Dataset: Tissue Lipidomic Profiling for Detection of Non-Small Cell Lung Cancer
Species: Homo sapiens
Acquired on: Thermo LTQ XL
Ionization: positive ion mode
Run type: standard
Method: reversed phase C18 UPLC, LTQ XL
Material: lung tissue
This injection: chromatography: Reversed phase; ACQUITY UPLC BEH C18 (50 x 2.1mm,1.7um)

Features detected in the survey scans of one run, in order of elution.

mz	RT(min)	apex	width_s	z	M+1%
370.293	7.54	1.9e3	34	-	-
171.991	7.54	1.6e3	17	-	-
169.125	7.54	1.4e3	29	-	-
135.002	7.58	2.1e3	36	-	-
174.111	7.58	1.8e3	73	-	-
146.117	7.58	1.7e3	22	-	-
153.101	7.58	1.6e3	90	-	-
172.095	7.58	1.5e3	12	-	-
88.550	7.58	1.5e3	34	-	-
189.364	7.58	1.1e3	27	-	-
107.069	7.58	9.6e2	20	-	-
338.332	7.62	2.8e3	12	-	-
53.985	7.62	2.1e3	39	-	-
121.063	7.62	1.9e3	22	-	-
279.152	7.62	1.8e3	20	-	-
53.553	7.62	1.3e3	27	-	-
102.094	7.62	1.1e3	37	-	-
205.086	7.66	3.8e3	12	-	-
172.151	7.66	3.2e3	39	-	-
122.080	7.66	2.2e3	22	-	-
236.111	7.66	1.0e3	24	-	-
151.095	7.70	3.1e4	63	-	-
384.335	7.70	4.0e3	48	-	-
240.144	7.70	2.7e3	19	-	-
136.062	7.70	2.5e3	17	-	-
429.390	7.70	2.4e3	37	-	-
186.979	7.70	1.5e3	27	-	-
201.111	7.70	1.4e3	22	-	-
116.142	7.74	2.2e4	163	-	-
86.095	7.74	5.1e3	83	-	-
96.080	7.74	1.8e3	111	-	-
436.343	7.78	1.0e4	112	-	-
72.080	7.78	8.2e3	34	-	-
328.286	7.78	6.4e3	172	-	-
79.022	7.78	2.2e3	15	-	-
141.155	7.78	2.0e3	17	-	-
148.076	7.78	1.5e3	19	-	-
407.331	7.78	1.4e3	15	-	-
118.085	7.83	4.7e4	27	-	-
86.059	7.83	3.1e3	66	-	-
88.552	7.83	2.0e3	19	-	-
130.159	7.83	1.7e3	24	-	-
159.111	7.83	1.6e3	12	-	-
199.248	7.83	1.6e3	12	-	-
197.319	7.86	8.7e3	14	-	-
101.070	7.86	3.2e3	12	-	-
88.550	7.86	2.3e3	68	-	-
431.386	7.86	2.2e3	32	-	-
356.313	7.86	1.6e3	29	-	-
99.090	7.86	1.1e3	17	-	-
199.242	7.91	5.7e3	24	-	-
796.956	7.91	4.2e3	17	-	-
318.298	7.91	2.9e3	68	-	-
130.086	7.91	2.6e3	19	-	-
524.643	7.91	1.8e3	22	-	-
494.539	7.95	1.2e4	14	1	39
494.591	7.95	8.8e3	14	-	-
273.488	7.95	6.9e3	26	-	-
102.128	7.95	4.0e3	31	-	-
494.504	7.95	3.7e3	14	-	-
497.578	7.95	3.5e3	14	-	-
494.516	7.95	3.2e3	12	-	-
494.615	7.95	2.4e3	14	-	-
188.127	7.95	2.4e3	189	-	-
53.550	7.95	2.2e3	44	-	-
130.121	7.95	1.9e3	58	-	-
69.636	7.95	1.7e3	36	-	-
68.783	7.95	1.4e3	34	-	-
197.323	7.98	9.3e3	7	-	-
495.580	7.98	8.2e3	14	-	-
199.237	7.98	5.8e3	85	-	-
123.642	7.98	5.1e3	14	-	-
196.124	7.98	2.6e3	53	-	-
338.332	7.98	2.4e3	24	-	-
179.090	7.98	1.9e3	31	-	-
53.993	7.98	1.8e3	24	-	-
326.269	7.98	1.6e3	29	-	-
60.453	7.98	1.6e3	17	-	-
254.158	7.98	1.6e3	22	-	-
197.406	7.98	1.5e3	19	-	-
83.074	7.98	1.5e3	19	-	-
124.095	7.98	1.3e3	43	-	-
189.323	7.98	1.3e3	127	-	-
54.000	7.98	1.1e3	17	-	-
494.546	8.02	2.2e4	17	1	36
494.577	8.02	2.2e4	19	1	31
494.581	8.02	1.8e4	17	1	38
494.630	8.02	3.5e3	14	-	-
494.635	8.02	2.8e3	14	-	-
186.148	8.02	2.7e3	26	-	-
153.073	8.02	2.0e3	24	-	-
118.121	8.02	2.0e3	26	-	-
189.333	8.02	1.7e3	53	-	-
197.129	8.02	1.7e3	22	-	-
197.326	8.06	9.4e3	10	-	-
144.981	8.06	5.8e3	19	-	-
146.165	8.06	3.6e3	31	-	-
877.899	8.06	2.6e3	14	-	-
494.489	8.06	2.0e3	14	-	-
189.351	8.06	2.0e3	48	-	-
